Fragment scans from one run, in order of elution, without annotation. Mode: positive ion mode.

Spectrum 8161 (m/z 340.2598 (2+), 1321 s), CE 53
(100.1122 100) / (276.7283 75) / (340.2599 64) / (210.1495 52) / (343.3073 41) / (227.1757 36) / (182.1545 30) / (277.2299 29) / (452.3605 24) / (209.1654 22) / (213.1787 22) / (331.2541 16) / (83.0857 16) / (111.0442 13) / (344.3109 12) / (55.0545 12) / (163.6443 11) / (453.3564 11) / (128.0709 11) / (82.0653 11) / (326.2818 10) / (331.7562 10) / (211.1529 9) / (101.1157 8) / (110.0602 8) / (227.6773 7) / (213.6812 7) / (83.0494 7) / (277.7317 7) / (100.0757 7) / (84.0811 7) / (141.1150 6) / (228.1594 6) / (226.1921 5) / (117.1387 5) / (154.1229 5)

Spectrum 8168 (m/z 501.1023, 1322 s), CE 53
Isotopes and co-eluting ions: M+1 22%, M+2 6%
(501.1022 100) / (411.0698 12) / (139.0871 10) / (137.0705 10) / (229.1178 9) / (68.0498 8) / (128.9540 7) / (393.0603 7) / (109.0761 6) / (94.0655 6) / (174.9730 5) / (448.7377 5) / (122.0480 5) / (327.0149 5) / (107.0602 5) / (127.9784 4) / (159.9443 4) / (129.1036 4) / (84.9402 4)

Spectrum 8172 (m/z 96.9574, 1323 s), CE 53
(56.9651 100)

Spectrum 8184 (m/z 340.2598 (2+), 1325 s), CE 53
(100.1122 100) / (276.7285 88) / (340.2601 78) / (210.1495 57) / (343.3073 48) / (227.1760 34) / (182.1545 34) / (277.2300 29) / (213.1787 28) / (452.3605 26) / (209.1655 24) / (331.2548 21) / (83.0857 19) / (82.0653 13) / (111.0444 13) / (128.0709 13) / (344.3104 12) / (453.3520 11) / (163.6440 11) / (326.2812 11) / (110.0602 10) / (331.7564 9) / (100.0758 9) / (211.1527 8) / (55.0545 8) / (83.0493 8) / (277.7321 7) / (213.6803 7) / (226.1918 7) / (117.1390 6) / (228.1596 6) / (101.1155 6) / (199.1811 6) / (141.1151 6) / (84.0810 6) / (140.0710 5)

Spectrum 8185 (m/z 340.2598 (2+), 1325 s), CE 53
(100.1122 100) / (276.7284 74) / (340.2601 72) / (210.1496 57) / (343.3072 40) / (227.1759 35) / (182.1546 33) / (277.2302 32) / (452.3604 25) / (213.1786 24) / (209.1656 23) / (83.0857 22) / (331.2549 19) / (111.0442 14) / (163.6442 14) / (453.3599 12) / (331.7564 11) / (344.3110 11) / (128.0708 10) / (82.0653 10) / (55.0545 9) / (110.0602 9) / (213.6810 8) / (277.7316 8) / (211.1531 8) / (326.2810 8) / (84.0809 7) / (226.1929 7) / (83.0493 7) / (101.1156 7) / (228.1598 6) / (100.0759 6) / (117.1387 6) / (227.6777 6) / (154.1230 6) / (141.1148 5)

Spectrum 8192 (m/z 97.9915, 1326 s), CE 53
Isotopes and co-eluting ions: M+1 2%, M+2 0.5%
(56.9651 100) / (82.0653 5)

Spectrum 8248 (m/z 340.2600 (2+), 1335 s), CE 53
(100.1122 100) / (276.7285 68) / (340.2599 67) / (210.1497 47) / (343.3070 43) / (227.1759 32) / (182.1546 29) / (213.1786 28) / (277.2303 27) / (452.3610 23) / (209.1654 20) / (83.0857 19) / (331.2546 17) / (111.0442 14) / (55.0546 13) / (163.6442 13) / (82.0653 13) / (128.0709 12) / (326.2813 11) / (344.3102 11) / (331.7568 10) / (110.0603 9) / (453.3577 9) / (213.6797 9) / (100.0757 9) / (84.0810 8) / (211.1528 8) / (83.0493 8) / (101.1157 7) / (277.7314 7) / (141.1151 7) / (228.1597 7) / (154.1231 6) / (227.6775 6) / (226.1918 5) / (199.1809 4)

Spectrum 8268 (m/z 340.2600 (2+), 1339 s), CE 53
(100.1122 100) / (276.7283 81) / (340.2600 77) / (210.1496 55) / (343.3073 48) / (227.1759 40) / (277.2303 35) / (182.1545 32) / (209.1655 25) / (213.1786 25) / (452.3603 24) / (331.2548 24) / (83.0857 19) / (111.0442 15) / (326.2819 13) / (82.0652 12) / (55.0546 12) / (128.0709 12) / (163.6441 11) / (110.0602 10) / (344.3108 10) / (453.3513 10) / (213.6803 8) / (331.7561 8) / (83.0493 8) / (100.0758 7) / (227.6773 7) / (101.1156 7) / (117.1389 6) / (199.1816 6) / (228.1597 6) / (84.0809 6) / (211.1528 6) / (277.7310 5) / (70.0653 5) / (154.1224 5)

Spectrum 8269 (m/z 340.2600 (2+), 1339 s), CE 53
(100.1122 100) / (276.7285 74) / (340.2600 66) / (210.1496 51) / (343.3072 43) / (227.1760 34) / (182.1545 30) / (277.2302 28) / (213.1786 26) / (452.3607 24) / (209.1654 21) / (83.0856 18) / (331.2546 17) / (111.0443 13) / (82.0652 13) / (344.3101 11) / (326.2806 11) / (163.6441 10) / (128.0708 10) / (55.0545 10) / (453.3553 10) / (110.0602 9) / (213.6803 8) / (101.1156 7) / (211.1530 7) / (117.1389 6) / (100.0759 6) / (83.0493 6) / (277.7315 6) / (227.6774 6) / (84.0810 6) / (331.7558 5) / (228.1595 5) / (226.1920 5) / (199.1816 5) / (140.0707 5)

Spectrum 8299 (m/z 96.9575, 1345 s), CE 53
(56.9651 100)

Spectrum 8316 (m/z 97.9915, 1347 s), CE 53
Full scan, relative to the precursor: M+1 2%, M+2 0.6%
(56.9651 100)

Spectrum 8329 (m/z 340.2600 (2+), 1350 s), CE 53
(100.1122 100) / (276.7283 74) / (340.2599 72) / (210.1495 58) / (343.3073 46) / (182.1546 35) / (227.1759 35) / (277.2298 34) / (213.1786 27) / (452.3605 25) / (209.1656 24) / (83.0857 22) / (331.2545 16) / (111.0442 13) / (344.3105 13) / (326.2811 13) / (128.0709 12) / (82.0653 12) / (55.0545 12) / (163.6441 11) / (213.6803 11) / (453.3581 11) / (110.0603 10) / (331.7557 9) / (211.1533 9) / (100.0759 9) / (101.1155 8) / (277.7308 8) / (83.0492 7) / (227.6776 7) / (117.1388 6) / (228.1596 6) / (226.1916 6) / (141.1152 6) / (164.1453 5) / (84.0807 5)

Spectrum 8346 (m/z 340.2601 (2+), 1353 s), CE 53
(100.1122 100) / (340.2599 75) / (276.7285 74) / (210.1496 50) / (343.3071 42) / (182.1546 31) / (227.1759 30) / (213.1786 27) / (452.3600 25) / (277.2299 24) / (209.1653 23) / (331.2547 22) / (83.0857 21) / (111.0443 13) / (55.0545 12) / (128.0708 12) / (326.2809 12) / (82.0653 11) / (453.3554 11) / (163.6441 10) / (344.3109 10) / (110.0602 9) / (331.7558 8) / (211.1528 8) / (83.0493 8) / (100.0758 7) / (226.1927 7) / (154.1228 7) / (213.6803 6) / (101.1156 6) / (277.7321 5) / (228.1594 5) / (164.1456 5) / (199.1815 5) / (227.6775 5) / (117.1391 5)

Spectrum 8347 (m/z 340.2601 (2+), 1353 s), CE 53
(100.1122 100) / (340.2601 83) / (276.7284 75) / (210.1496 55) / (343.3073 48) / (227.1759 40) / (182.1545 34) / (277.2302 28) / (452.3611 27) / (213.1786 27) / (83.0857 23) / (209.1655 21) / (331.2547 18) / (111.0443 13) / (163.6443 12) / (453.3544 12) / (326.2812 12) / (82.0653 12) / (128.0708 11) / (344.3100 10) / (331.7565 9) / (110.0602 8) / (100.0759 8) / (211.1523 8) / (213.6802 8) / (83.0493 7) / (55.0545 7) / (277.7317 7) / (101.1156 7) / (226.1922 7) / (227.6771 6) / (117.1390 6) / (154.1230 6) / (228.1597 6) / (199.1810 5) / (140.0714 5)

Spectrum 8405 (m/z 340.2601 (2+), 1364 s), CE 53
(100.1122 100) / (276.7282 72) / (340.2598 69) / (210.1496 56) / (343.3070 47) / (227.1757 34) / (182.1544 32) / (277.2299 29) / (209.1654 23) / (452.3594 22) / (213.1785 21) / (83.0857 19) / (331.2547 16) / (111.0442 14) / (163.6440 13) / (128.0708 12) / (344.3103 12) / (82.0653 12) / (326.2813 12) / (453.3564 11) / (55.0545 11) / (110.0602 10) / (331.7568 10) / (277.7301 9) / (213.6797 9) / (101.1154 9) / (211.1526 8) / (227.6773 8) / (141.1149 7) / (228.1595 7) / (83.0494 6) / (117.1386 6) / (100.0760 6) / (199.1812 5) / (154.1228 5) / (183.1576 5)

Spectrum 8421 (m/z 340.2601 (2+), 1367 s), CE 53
(100.1122 100) / (276.7283 91) / (340.2600 90) / (210.1495 61) / (343.3072 48) / (227.1758 41) / (182.1544 31) / (277.2298 30) / (452.3610 30) / (213.1786 29) / (209.1655 24) / (83.0856 19) / (331.2546 18) / (111.0442 15) / (82.0652 13) / (128.0709 13) / (55.0545 13) / (163.6442 12) / (326.2808 12) / (453.3512 11) / (344.3101 10) / (110.0602 10) / (213.6802 9) / (331.7566 8) / (228.1592 7) / (100.0758 7) / (117.1386 7) / (101.1155 7) / (277.7319 7) / (211.1526 7) / (83.0492 7) / (154.1230 6) / (227.6775 6) / (226.1919 6) / (140.0710 5) / (199.1813 4)

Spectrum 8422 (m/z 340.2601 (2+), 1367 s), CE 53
(100.1122 100) / (276.7283 82) / (340.2598 75) / (210.1496 53) / (343.3072 49) / (227.1759 34) / (277.2299 33) / (182.1544 30) / (452.3605 27) / (213.1786 26) / (209.1654 23) / (331.2548 18) / (83.0856 18) / (163.6443 13) / (111.0442 13) / (326.2814 13) / (128.0708 12) / (453.3522 11) / (211.1528 11) / (344.3098 11) / (82.0652 10) / (331.7565 8) / (83.0493 8) / (213.6799 8) / (55.0545 8) / (110.0603 7) / (117.1388 7) / (100.0759 7) / (101.1154 7) / (277.7300 7) / (154.1229 6) / (199.1812 6) / (227.6771 6) / (228.1595 6) / (226.1919 5) / (141.1154 5)

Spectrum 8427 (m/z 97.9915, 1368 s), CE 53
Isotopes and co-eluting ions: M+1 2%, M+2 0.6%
(56.9651 100)

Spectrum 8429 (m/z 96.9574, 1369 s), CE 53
(56.9651 100)

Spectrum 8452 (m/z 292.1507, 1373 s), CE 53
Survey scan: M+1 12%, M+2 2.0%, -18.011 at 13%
(70.0653 100) / (112.0871 35) / (292.1502 11) / (71.0686 4)

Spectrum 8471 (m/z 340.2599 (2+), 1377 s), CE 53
(100.1122 100) / (276.7284 85) / (340.2600 76) / (210.1495 59) / (343.3072 47) / (227.1757 36) / (277.2298 35) / (182.1545 33) / (213.1788 27) / (452.3602 23) / (331.2549 23) / (209.1653 22) / (83.0857 21) / (128.0710 15) / (111.0442 15) / (163.6443 13) / (55.0545 12) / (344.3100 12) / (453.3565 12) / (326.2798 12) / (82.0654 11) / (331.7563 10) / (101.1155 10) / (110.0603 9) / (226.1913 8) / (227.6774 7) / (211.1530 7) / (100.0759 7) / (277.7327 6) / (228.1592 6) / (83.0493 6) / (141.1147 6) / (342.1576 5) / (199.1804 5) / (154.1229 5) / (117.1389 5)

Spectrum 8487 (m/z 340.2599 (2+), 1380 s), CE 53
(100.1122 100) / (340.2600 85) / (276.7284 76) / (210.1496 55) / (343.3073 47) / (227.1757 36) / (182.1544 30) / (213.1785 26) / (277.2299 26) / (452.3600 24) / (209.1655 22) / (83.0856 22) / (331.2550 16) / (163.6442 14) / (326.2812 14) / (128.0708 14) / (111.0443 13) / (82.0653 13) / (331.7561 12) / (453.3576 11) / (344.3097 10) / (213.6804 9) / (110.0603 9) / (55.0545 8) / (211.1529 8) / (228.1596 8) / (101.1154 7) / (83.0494 7) / (226.1916 7) / (100.0757 6) / (140.0711 6) / (141.1154 6) / (154.1230 6) / (117.1389 6) / (277.7321 6) / (84.0809 6)

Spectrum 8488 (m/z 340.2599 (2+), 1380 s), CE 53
(100.1122 100) / (276.7283 88) / (340.2599 78) / (210.1494 56) / (343.3072 46) / (227.1758 36) / (182.1545 31) / (277.2298 30) / (213.1785 26) / (452.3596 24) / (209.1653 21) / (83.0857 18) / (331.2542 18) / (111.0442 16) / (128.0709 14) / (344.3108 12) / (55.0545 12) / (326.2812 11) / (110.0602 10) / (82.0652 10) / (453.3596 10) / (331.7564 10) / (163.6443 9) / (213.6801 8) / (211.1529 8) / (101.1154 7) / (83.0493 7) / (277.7313 6) / (100.0758 6) / (117.1389 6) / (154.1231 6) / (342.1588 6) / (199.1812 6) / (227.6767 5) / (141.1152 5) / (226.1920 5)

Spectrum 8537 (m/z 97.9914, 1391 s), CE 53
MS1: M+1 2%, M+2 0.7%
(56.9651 100)

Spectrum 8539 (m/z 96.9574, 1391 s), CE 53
(56.9651 100)

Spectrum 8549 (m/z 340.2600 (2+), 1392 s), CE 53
(100.1122 100) / (276.7283 80) / (340.2598 79) / (210.1494 54) / (343.3072 45) / (227.1758 34) / (182.1545 33) / (277.2301 30) / (452.3597 26) / (213.1787 25) / (209.1655 24) / (331.2548 20) / (83.0856 19) / (55.0545 16) / (111.0441 13) / (82.0653 12) / (163.6443 11) / (128.0706 11) / (326.2809 11) / (110.0603 9) / (344.3110 9) / (453.3539 9) / (331.7562 9) / (211.1529 7) / (83.0493 7) / (227.6769 7) / (100.0760 6) / (101.1153 6) / (154.1228 6) / (226.1924 6) / (277.7313 6) / (213.6801 5) / (117.1389 5) / (267.7232 5) / (141.1150 5) / (228.1595 5)

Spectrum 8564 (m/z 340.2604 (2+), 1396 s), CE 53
(100.1122 100) / (276.7284 85) / (340.2601 73) / (210.1495 63) / (343.3072 49) / (227.1759 43) / (182.1545 32) / (213.1788 30) / (277.2302 26) / (452.3606 26) / (209.1654 24) / (83.0857 22) / (55.0545 19) / (111.0443 18) / (331.2553 16) / (326.2810 13) / (128.0708 12) / (453.3522 12) / (344.3103 11) / (163.6440 11) / (82.0653 11) / (331.7562 10) / (100.0756 9) / (277.7322 8) / (110.0600 8) / (101.1153 7) / (211.1519 7) / (342.1559 7) / (226.1918 7) / (213.6800 7) / (228.1597 6) / (141.1152 6) / (112.0757 6) / (83.0491 6) / (117.1387 5) / (227.6768 5)

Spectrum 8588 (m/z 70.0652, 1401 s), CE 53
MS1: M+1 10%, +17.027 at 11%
(70.0654 100) / (68.0497 2)

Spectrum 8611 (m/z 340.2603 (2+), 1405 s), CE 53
(100.1122 100) / (276.7284 82) / (340.2598 67) / (210.1495 55) / (343.3070 47) / (227.1759 39) / (182.1546 33) / (277.2298 29) / (55.0546 24) / (209.1654 24) / (452.3615 24) / (213.1787 23) / (83.0857 21) / (331.2552 18) / (111.0441 13) / (128.0708 11) / (326.2821 10) / (163.6443 10) / (344.3089 9) / (453.3577 9) / (82.0653 9) / (110.0601 8) / (117.1389 7) / (277.7315 7) / (141.1154 7) / (128.9535 7) / (100.0760 7) / (331.7556 7) / (101.1157 7) / (83.0492 6) / (154.1230 6) / (228.1592 6) / (213.6803 6) / (84.0807 5) / (211.1524 5) / (227.6772 5)

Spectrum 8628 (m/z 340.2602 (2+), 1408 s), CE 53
(100.1122 100) / (276.7283 72) / (340.2600 70) / (210.1496 58) / (343.3076 49) / (227.1758 38) / (182.1544 36) / (277.2300 34) / (213.1787 29) / (55.0546 28) / (452.3609 27) / (209.1654 23) / (331.2543 20) / (83.0857 18) / (128.0709 16) / (326.2808 12) / (111.0442 12) / (342.1568 11) / (82.0651 11) / (163.6444 11) / (344.3090 10) / (453.3525 9) / (211.1530 9) / (331.7570 9) / (83.0495 8) / (100.0759 7) / (227.6779 7) / (110.0601 7) / (128.9538 7) / (101.1155 6) / (70.0652 6) / (226.1916 6) / (117.1387 6) / (84.0808 6) / (199.1811 6) / (154.1229 5)

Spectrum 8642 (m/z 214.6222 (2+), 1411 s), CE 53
(213.0995 100) / (70.0653 61) / (58.0654 43) / (214.6225 42) / (90.0915 42) / (72.0810 34) / (185.0982 30) / (125.0071 19) / (130.9332 18) / (175.1190 16) / (148.9443 14) / (216.1370 14) / (88.0758 13) / (112.0871 12) / (60.0560 10) / (125.0708 9) / (152.0818 8) / (195.0767 8) / (153.0659 8) / (272.1354 8) / (107.0605 7) / (170.0650 7) / (71.0491 6) / (110.0598 6) / (91.0948 6) / (59.0687 6) / (138.0662 6) / (98.0601 5) / (198.1494 5) / (71.0685 5) / (92.0413 5) / (166.9545 5) / (73.0842 5) / (96.0443 4)

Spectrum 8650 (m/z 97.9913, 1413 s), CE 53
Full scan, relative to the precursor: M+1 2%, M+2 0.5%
(56.9651 100)

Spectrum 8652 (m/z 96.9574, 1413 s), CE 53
(56.9651 100)

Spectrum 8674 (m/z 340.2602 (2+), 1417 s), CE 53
(100.1122 100) / (340.2601 92) / (276.7285 89) / (210.1497 66) / (343.3073 47) / (227.1758 46) / (277.2301 35) / (182.1546 33) / (55.0546 29) / (213.1788 27) / (452.3598 27) / (209.1656 24) / (83.0857 23) / (331.2548 23) / (128.0709 16) / (326.2820 15) / (111.0444 14) / (453.3556 12) / (331.7556 12) / (82.0652 12) / (344.3105 11) / (277.7314 9) / (213.6799 8) / (101.1156 8) / (163.6441 8) / (110.0601 8) / (211.1527 7) / (154.1229 7) / (117.1386 7) / (227.6769 7) / (100.0757 7) / (226.1916 6) / (83.0493 6) / (141.1150 6) / (199.1810 6) / (228.1589 5)

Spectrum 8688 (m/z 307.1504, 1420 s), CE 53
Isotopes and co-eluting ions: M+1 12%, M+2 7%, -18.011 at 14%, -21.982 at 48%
(307.1511 100) / (70.0652 6) / (289.1401 6) / (95.0606 6) / (187.1085 5) / (128.0817 4) / (96.0444 4) / (84.0809 3) / (80.0496 3) / (170.9265 3) / (210.1494 3) / (91.0544 3) / (55.0546 3) / (114.1026 3) / (141.1153 2) / (134.9265 2) / (109.0760 2) / (103.0874 2) / (78.8848 2) / (53.0050 2) / (50.0514 2) / (54.0343 2)

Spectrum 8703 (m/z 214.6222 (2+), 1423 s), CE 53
(213.0992 100) / (70.0653 60) / (58.0654 46) / (214.6225 42) / (90.0915 33) / (72.0810 30) / (185.0984 28) / (125.0073 20) / (130.9329 18) / (148.9440 18) / (175.1191 14) / (88.0757 12) / (272.1351 10) / (119.0607 10) / (153.0663 9) / (71.0490 9) / (195.0761 8) / (107.0601 8) / (60.0556 8) / (112.0868 8) / (216.1334 8) / (91.0944 6) / (185.5988 6) / (152.0816 6) / (125.0707 6) / (73.0839 5) / (170.0634 5) / (110.0597 5) / (98.0599 5) / (271.1505 5) / (128.0814 5) / (80.0493 5) / (92.0427 5) / (95.0603 4) / (124.0144 4) / (115.0866 4)

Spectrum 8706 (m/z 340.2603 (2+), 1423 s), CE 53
(100.1122 100) / (276.7285 86) / (340.2599 80) / (210.1495 56) / (343.3071 52) / (227.1754 40) / (213.1783 37) / (182.1544 34) / (277.2299 34) / (452.3607 30) / (209.1657 24) / (55.0545 23) / (83.0856 23) / (331.2546 19) / (111.0442 16) / (342.1561 14) / (163.6440 13) / (128.0708 12) / (344.3104 12) / (326.2796 11) / (82.0654 11) / (213.6807 10) / (211.1529 9) / (453.3552 9) / (110.0603 9) / (331.7565 9) / (101.1156 8) / (100.0758 8) / (92.0412 8) / (117.1387 8) / (277.7321 8) / (83.0492 6) / (222.1134 6) / (227.6773 6) / (228.1596 6) / (141.1155 5)

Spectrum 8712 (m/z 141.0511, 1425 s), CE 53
(56.9651 100) / (100.0245 47) / (135.9921 39) / (117.9813 35) / (99.9707 22) / (118.0350 20) / (112.0869 8) / (101.0253 6) / (58.9611 6) / (85.0761 4)

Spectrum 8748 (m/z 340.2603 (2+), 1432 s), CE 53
(100.1123 100) / (276.7284 87) / (340.2601 85) / (210.1495 49) / (343.3073 45) / (227.1758 42) / (55.0546 35) / (213.1786 32) / (182.1546 31) / (277.2299 30) / (452.3588 25) / (209.1656 18) / (331.2541 18) / (83.0857 18) / (111.0441 16) / (128.0708 15) / (453.3503 12) / (82.0652 10) / (163.6447 10) / (211.1525 9) / (326.2804 9) / (92.0435 8) / (110.0602 8) / (100.0758 8) / (101.1156 8) / (344.3106 8) / (213.6797 8) / (331.7555 8) / (277.7311 7) / (227.6769 7) / (272.8660 7) / (83.0493 7) / (84.0810 5) / (154.1231 5) / (226.1917 5) / (228.1585 5)

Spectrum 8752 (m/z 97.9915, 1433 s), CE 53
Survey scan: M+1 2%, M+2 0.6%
(56.9651 100)

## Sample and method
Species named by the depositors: Mus musculus
MS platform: Thermo Q Exactive Orbitrap
Sample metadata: material: Feces; chromatography: HILIC; Merck SeQuant ZIC-pHILIC (150 x 2.1mm,5um)
Title: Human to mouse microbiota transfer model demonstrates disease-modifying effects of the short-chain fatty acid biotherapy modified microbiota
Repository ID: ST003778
